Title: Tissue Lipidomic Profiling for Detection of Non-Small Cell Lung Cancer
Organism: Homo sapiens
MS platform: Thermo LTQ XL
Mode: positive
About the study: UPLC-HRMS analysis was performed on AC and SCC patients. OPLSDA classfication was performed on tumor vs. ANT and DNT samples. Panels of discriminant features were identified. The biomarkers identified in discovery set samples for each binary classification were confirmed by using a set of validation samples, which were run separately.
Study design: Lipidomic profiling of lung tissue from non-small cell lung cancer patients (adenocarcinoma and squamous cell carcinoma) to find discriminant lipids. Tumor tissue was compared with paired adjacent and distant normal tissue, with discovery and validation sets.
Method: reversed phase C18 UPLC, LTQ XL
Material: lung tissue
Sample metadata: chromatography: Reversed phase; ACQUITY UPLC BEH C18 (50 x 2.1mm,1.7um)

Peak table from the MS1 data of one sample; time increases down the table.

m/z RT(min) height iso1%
849.6929 16.44 2.8e4 61
748.7162 16.44 2.7e4 -
1049.8336 16.46 3.4e4 -
1048.8297 16.46 3.2e4 -
797.6603 16.46 2.4e4 62
918.8106 16.46 1.8e4 -
688.6017 16.47 4.7e4 52
102.7572 16.47 4.3e4 -
896.7402 16.47 3.2e4 -
1476.9973 16.47 1.9e4 -
875.7082 16.49 4.2e4 59
108.2022 16.49 2.6e4 -
1416.9888 16.49 2.1e4 63
823.6769 16.49 2.0e4 -
108.0907 16.50 6.4e4 -
951.7386 16.50 4.6e4 -
882.7513 16.50 3.3e4 68
962.8157 16.52 6.9e4 53
941.6977 16.52 4.0e4 71
908.7679 16.52 3.5e4 -
988.8308 16.52 3.2e4 85
897.8118 16.52 2.7e4 -
706.7059 16.52 2.7e4 52
105.2001 16.53 2.3e5 -
1443.0055 16.53 1.8e5 98
105.3116 16.53 1.4e5 -
925.7237 16.53 7.5e4 56
1478.0079 16.53 3.2e4 79
1469.9672 16.53 2.6e4 46
754.6911 16.55 1.2e5 51
1473.9740 16.55 1.0e5 73
163.4505 16.55 8.0e4 -
952.7420 16.55 2.5e4 -
924.7758 16.55 2.1e4 -
961.7960 16.55 1.9e4 -
166.1183 16.56 1.2e5 -
166.2298 16.56 9.3e4 -
1499.9858 16.56 5.7e4 -
197.1526 16.56 4.1e4 -
1134.8880 16.56 2.7e4 84
199.0763 16.56 2.1e4 -
1050.8458 16.58 5.6e4 82
873.7578 16.58 2.5e4 -
909.7727 16.58 1.9e4 -
920.8219 16.58 1.9e4 -
978.8368 16.59 2.6e4 -
708.7221 16.61 2.1e4 -
1142.3657 16.62 6.8e4 112
944.7169 16.62 2.8e4 -
1122.8889 16.62 2.1e4 91
938.8153 16.64 9.9e4 69
964.8311 16.64 6.2e4 74
917.6982 16.64 4.7e4 62
197.1487 16.64 4.0e4 -
1305.3831 16.64 2.3e4 114
927.8090 16.64 2.2e4 -
900.7742 16.64 2.2e4 -
901.7248 16.65 1.7e5 48
1457.0185 16.65 2.1e4 70
927.7394 16.67 1.0e5 56
896.8045 16.67 4.2e4 75
105.6476 16.67 3.1e4 -
1483.0349 16.67 3.0e4 76
943.7129 16.68 3.3e4 -
664.6014 16.68 2.4e4 41
199.0830 16.68 2.4e4 -
752.7483 16.68 1.8e4 -
934.7837 16.70 4.4e4 54
898.7101 16.73 2.9e4 -
914.8158 16.74 1.2e5 -
915.8181 16.74 1.1e5 26
899.7406 16.74 3.4e4 -
199.0799 16.74 3.0e4 -
770.7131 16.74 2.9e4 -
899.8491 16.74 1.9e4 -
224.6994 16.74 1.8e4 -
797.7266 16.74 1.8e4 -
867.6853 16.74 1.8e4 -
1026.8465 16.76 1.7e5 62
940.8312 16.76 1.1e5 64
893.6983 16.76 6.8e4 54
851.7091 16.76 4.4e4 67
108.3146 16.76 4.2e4 -
163.5628 16.76 3.8e4 -
100.2017 16.76 3.0e4 -
823.7414 16.76 2.5e4 -
218.1955 16.76 2.3e4 -
884.7693 16.77 1.2e5 63
873.8045 16.77 8.1e4 -
899.8208 16.77 6.5e4 49
163.4514 16.77 5.7e4 -
913.7949 16.77 4.3e4 -
199.0768 16.77 3.2e4 -
1454.0037 16.77 3.0e4 93
166.3417 16.77 2.9e4 -
873.8483 16.77 2.0e4 -
929.8236 16.77 2.0e4 -
166.4530 16.77 2.0e4 -
899.7273 16.77 1.9e4 -
877.7245 16.78 2.1e5 66
1445.0188 16.78 9.3e4 89
1136.9047 16.78 5.6e4 67
919.7129 16.78 5.3e4 62
936.7992 16.78 3.9e4 69
1480.0222 16.78 3.5e4 93
1476.9924 16.78 3.4e4 52
719.6514 16.78 2.4e4 -
752.7117 16.78 2.3e4 46
1338.1915 16.78 2.0e4 -
716.6333 16.80 1.5e5 45
910.7842 16.80 9.1e4 65
898.8308 16.80 6.2e4 58
1390.2204 16.80 3.8e4 84
899.7130 16.80 1.9e4 -
1368.1580 16.80 1.9e4 92
1350.3707 16.81 2.3e5 133
1217.3867 16.81 6.3e4 97
197.1441 16.81 5.2e4 -
1216.3847 16.81 4.6e4 -
898.7301 16.81 3.7e4 -
846.7180 16.81 2.1e4 -
429.6351 16.81 1.9e4 -
1052.8622 16.83 1.7e5 83
718.6497 16.83 4.5e4 -
825.6929 16.83 3.5e4 70
199.0751 16.83 2.5e4 -
951.7933 16.83 2.3e4 -
820.7694 16.83 2.3e4 -
898.8513 16.83 1.9e4 -
105.4241 16.84 2.2e5 -
105.5356 16.86 1.4e5 -
953.7540 16.86 5.8e4 72
930.7864 16.86 4.0e4 78
904.7704 16.86 3.9e4 66
813.6951 16.86 3.5e4 -
990.8462 16.86 2.5e4 67
799.6777 16.86 2.2e4 -
969.7270 16.86 2.1e4 -
924.8479 16.87 4.2e4 55
105.6479 16.89 1.8e5 -
105.7595 16.89 9.8e4 -
898.7597 16.89 4.9e4 -
955.7694 16.89 4.5e4 76
924.7586 16.89 4.2e4 65
108.5386 16.89 2.9e4 -
1124.9038 16.89 2.2e4 77
1005.8628 16.89 2.0e4 -
1485.0542 16.89 2.0e4 70
838.7742 16.89 1.9e4 -
954.8386 16.90 7.7e4 -
945.7281 16.90 4.1e4 53
898.8388 16.90 3.9e4 -
839.7092 16.90 3.2e4 52
898.8767 16.90 2.1e4 -
992.8607 16.90 2.0e4 99
903.7398 16.92 1.8e5 67
966.8465 16.92 5.6e4 77
809.7626 16.92 1.9e4 -
932.8029 16.93 4.1e4 61
824.7713 16.93 3.1e4 -
898.7302 16.93 2.3e4 -
929.7551 16.95 1.3e5 77
898.7461 16.95 4.0e4 -
865.7254 16.95 2.4e4 61
766.7276 16.95 1.8e4 -
1002.8464 16.96 2.1e5 70
1339.2005 16.96 8.2e4 90
906.7881 16.96 4.8e4 66
694.6504 16.96 2.5e4 52
1289.1864 16.98 1.5e5 105
851.7899 16.98 6.0e4 -
880.7726 16.98 3.9e4 59
1263.1683 16.98 3.7e4 78
1474.0534 16.99 1.6e5 41
369.3512 16.99 1.2e5 21
1447.0330 16.99 7.2e4 94
146.1361 16.99 4.1e4 -
1320.1523 16.99 4.0e4 100
1138.9187 16.99 3.6e4 -
146.2475 16.99 3.2e4 -
386.3774 16.99 2.5e4 -
1294.3997 16.99 2.1e4 50
1424.3893 17.01 1.7e5 126
874.7460 17.01 1.4e5 60
900.7571 17.01 8.6e4 62
1028.8614 17.01 6.2e4 67
1290.4023 17.01 4.7e4 87
848.7323 17.01 3.9e4 -
443.4020 17.01 3.0e4 -
283.7345 17.02 5.7e4 -
848.7449 17.02 4.2e4 38
218.6993 17.02 3.6e4 -
199.0808 17.02 3.4e4 -
796.3085 17.02 2.4e4 -
1055.8804 17.02 2.3e4 47
218.9500 17.02 2.1e4 -
618.6603 17.02 1.9e4 -
913.8023 17.04 8.0e4 -
921.7289 17.04 6.7e4 52
903.8393 17.04 4.8e4 -
